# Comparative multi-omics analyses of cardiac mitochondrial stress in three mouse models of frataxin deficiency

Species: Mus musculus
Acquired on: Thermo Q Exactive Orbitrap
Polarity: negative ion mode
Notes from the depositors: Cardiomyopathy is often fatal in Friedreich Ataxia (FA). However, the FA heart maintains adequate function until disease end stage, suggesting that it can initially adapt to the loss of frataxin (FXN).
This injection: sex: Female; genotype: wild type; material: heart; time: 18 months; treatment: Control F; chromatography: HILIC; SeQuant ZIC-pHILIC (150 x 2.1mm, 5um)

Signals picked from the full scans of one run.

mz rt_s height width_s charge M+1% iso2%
239.032 169 1.7e5 8 - - -
88.004 170 9.5e5 28 - - -
129.092 177 4.3e5 8 1 7 -
242.176 177 3.9e5 5 1 13 -
159.102 177 3.6e5 6 - - -
145.087 178 1.8e5 6 - - -
146.966 181 9.8e5 191 - - -
122.025 181 2.9e5 6 - - -
88.004 182 8.9e5 12 - - -
122.025 190 2.8e5 10 - - -
172.991 192 3.4e5 17 1 9 8
336.037 204 2.2e5 36 - - -
234.098 205 3.4e5 26 - - -
121.041 205 2.3e5 26 - - -
122.025 210 2.9e5 19 - - -
88.004 214 9.6e5 35 - - -
122.025 216 3.1e5 42 - - -
188.986 231 1.9e5 16 - - -
119.947 251 2.6e5 167 - - -
131.071 252 2.9e5 29 1 8 -
234.098 255 2.1e5 36 - - -
122.025 263 2.7e5 85 - - -
114.936 264 3.9e5 8 - - -
204.030 269 3.9e5 25 - - -
114.936 272 5.5e5 14 - - -
123.902 272 2.7e5 25 - - -
116.934 272 2.7e5 18 - - -
179.035 278 4.1e5 25 1 9 -
263.044 281 1.8e5 18 - - -
111.020 286 1.3e6 21 1 7 -
198.054 286 1.9e5 17 - - -
162.077 288 1.1e6 18 1 7 -
88.004 290 9.2e5 15 - - -
233.103 297 3.0e5 18 1 10 -
131.071 300 1.7e5 23 1 8 -
206.085 301 5.2e6 19 1 9 5
124.007 304 2.3e5 9 - - -
135.971 312 4.0e5 34 - - -
116.972 319 2.3e5 35 - - -
326.110 322 2.1e7 17 1 13 2
134.047 322 1.0e7 22 1 6 -
302.066 322 8.7e6 20 1 11 32
266.089 322 4.5e6 17 1 11 1
329.085 322 2.9e6 21 1 11 2
312.095 322 2.4e6 17 1 12 -
124.991 322 1.0e6 13 1 3 5
533.186 322 3.5e5 16 1 24 -
75.009 323 4.3e5 6 - - -
178.051 323 3.1e5 15 - - -
135.044 323 2.1e5 26 - - -
348.092 323 1.7e5 17 1 15 -
117.056 325 4.7e5 16 1 6 -
146.046 333 1.8e5 18 - - -
88.004 342 9.1e5 8 - - -
122.025 344 2.4e5 10 - - -
124.007 347 5.2e5 5 - - -
148.061 362 1.9e5 23 - - -
306.058 365 2.0e6 19 1 9 2
133.992 365 1.7e5 15 - - -
243.062 367 5.2e6 15 1 9 1
279.039 367 3.1e6 18 1 9 31
303.083 367 9.8e5 15 1 12 2
325.065 367 2.2e5 16 1 12 -
289.068 367 1.6e5 15 - - -
287.161 374 7.5e5 15 1 14 -
212.002 375 4.0e5 21 - - -
151.061 377 4.0e5 19 1 6 -
88.004 379 9.5e5 56 - - -
220.009 382 2.0e5 15 - - -
135.031 383 4.9e6 15 1 6 -
217.034 383 2.7e5 17 1 9 -
293.052 383 1.7e5 13 1 11 -
192.990 384 1.8e5 17 - - -
146.908 385 2.4e5 34 - - -
157.901 385 2.2e5 10 - - -
134.895 389 5.9e5 28 - - -
208.986 389 4.3e5 48 - - -
122.025 389 2.9e5 42 - - -
96.970 389 2.6e5 29 - - -
136.891 389 1.8e5 29 - - -
156.005 393 1.8e5 199 - - -
299.006 396 1.7e5 29 1 10 -
253.093 402 9.5e5 14 1 10 2
117.056 402 2.3e5 43 1 6 -
75.009 403 5.2e5 81 - - -
146.966 406 5.1e5 34 - - -
164.072 407 4.8e6 15 1 10 -
254.015 407 1.7e5 19 - - -
114.019 410 3.9e5 159 - - -
88.004 412 9.9e5 11 - - -
202.108 418 3.6e5 14 1 10 -
262.129 418 2.4e5 14 1 13 -
158.118 420 6.6e5 15 1 9 -
130.087 421 1.1e7 14 1 0 -
131.090 421 7.4e5 14 1 2 -
180.033 422 3.2e5 11 1 7 -
155.002 422 2.1e5 40 - - -
132.012 422 2.1e5 12 - - -
184.098 422 1.8e5 10 - - -
254.080 432 3.4e5 15 1 9 31
218.103 433 8.7e6 14 1 10 1
437.214 433 7.5e5 11 1 22 3
281.099 433 5.6e5 14 1 11 -
267.073 434 7.2e6 14 1 11 1
309.112 434 5.0e5 14 1 11 4
535.154 434 2.3e5 10 1 24 -
303.050 434 2.1e5 14 - - -
486.184 434 1.7e5 11 1 25 -
349.076 436 2.5e5 17 1 13 -
392.120 437 1.7e5 16 1 20 -
410.130 438 1.6e5 15 1 20 -
117.019 441 1.3e6 70 - - -
130.051 441 2.6e5 5 - - -
82.954 442 3.3e5 21 - - -
306.156 442 2.1e5 14 1 16 -
233.030 446 2.9e5 93 - - -
274.981 446 2.3e5 19 - - -
145.050 447 2.8e5 23 1 6 -
122.025 452 2.9e5 64 - - -
299.006 453 2.3e5 33 1 10 -
166.018 454 6.7e5 17 1 6 5
174.992 454 1.8e5 50 - - -
103.040 457 5.6e6 5 - - -
141.017 457 2.5e6 315 - - -
129.019 461 7.8e5 326 - - -
89.024 462 1.4e6 271 - - -
181.050 462 2.1e5 15 1 9 -
103.040 463 1.2e7 5 1 5 1
226.996 463 2.0e6 35 1 7 33
208.986 463 4.3e5 39 - - -
226.012 463 3.2e5 40 - - -
142.998 463 2.7e5 65 1 6 -
203.082 465 1.2e6 16 1 12 -
199.038 465 3.7e5 16 1 6 31
163.061 465 2.7e5 16 - - -
242.078 466 6.4e5 16 1 12 -
173.009 466 3.9e5 65 - - -
103.040 467 1.1e7 10 1 5 1
223.082 467 2.1e6 16 1 8 -
258.075 467 2.3e5 13 1 8 31
285.094 467 1.8e5 15 1 11 -
190.036 467 1.6e5 66 - - -
148.044 468 2.1e6 14 1 6 5
178.018 468 1.9e6 14 1 5 5
191.020 468 2.0e5 55 1 9 -
222.098 468 1.9e5 18 - - -
243.062 480 1.9e5 17 1 11 -
89.046 482 7.1e5 5 - - -
89.001 482 5.4e5 7 - - -
109.004 483 3.1e6 6 - - -
128.035 483 1.7e6 6 - - -
307.034 483 4.2e5 16 1 11 -
89.024 485 2.8e8 7 1 4 -
75.009 485 6.8e5 80 - - -
103.040 486 2.8e6 15 - - -
201.038 486 1.3e6 17 1 8 -
277.024 486 4.9e5 21 - - -
261.046 486 2.1e5 21 - - -
187.042 487 6.7e6 21 1 7 1
186.045 487 1.8e6 21 1 7 25
179.056 487 1.2e6 15 1 7 -
89.016 487 4.6e5 7 - - -
71.014 487 2.9e5 18 - - -
115.021 487 2.2e5 22 - - -
221.012 488 4.1e5 16 - - -
126.998 488 2.0e5 12 - - -
89.024 489 3.7e8 12 1 4 1
125.001 489 5.3e5 17 - - -
141.017 492 1.8e6 9 - - -
89.028 492 1.1e6 16 - - -
247.013 492 7.1e5 26 - - -
231.036 492 1.9e5 28 - - -
87.009 493 1.1e6 21 - - -
89.002 493 8.5e5 10 - - -
171.027 493 7.3e5 26 - - -
150.998 493 3.8e5 106 - - -
134.895 493 2.3e5 75 - - -
89.115 493 2.0e5 13 - - -
128.035 494 1.9e6 12 - - -
99.008 494 3.4e5 9 - - -
89.003 496 4.9e5 17 - - -
122.025 496 2.8e5 25 - - -
112.051 497 1.0e6 6 - - -
182.049 497 2.5e5 13 - - -
165.077 498 6.3e5 13 1 10 -
99.009 498 3.5e5 96 - - -
128.035 499 1.8e6 11 - - -
89.001 499 3.0e5 5 - - -
109.004 500 3.7e6 107 - - -
117.019 500 1.4e6 24 - - -
130.087 500 5.8e5 5 - - -
101.024 500 4.4e5 192 - - -
155.001 500 1.7e5 10 - - -
89.047 502 5.2e5 16 - - -
116.072 503 4.5e6 16 1 6 -
282.084 504 2.1e5 15 1 14 -
114.056 505 1.5e6 15 1 7 -
253.031 505 1.8e5 40 - - -
254.015 507 1.6e6 27 1 7 2
236.004 508 5.5e5 27 - - -
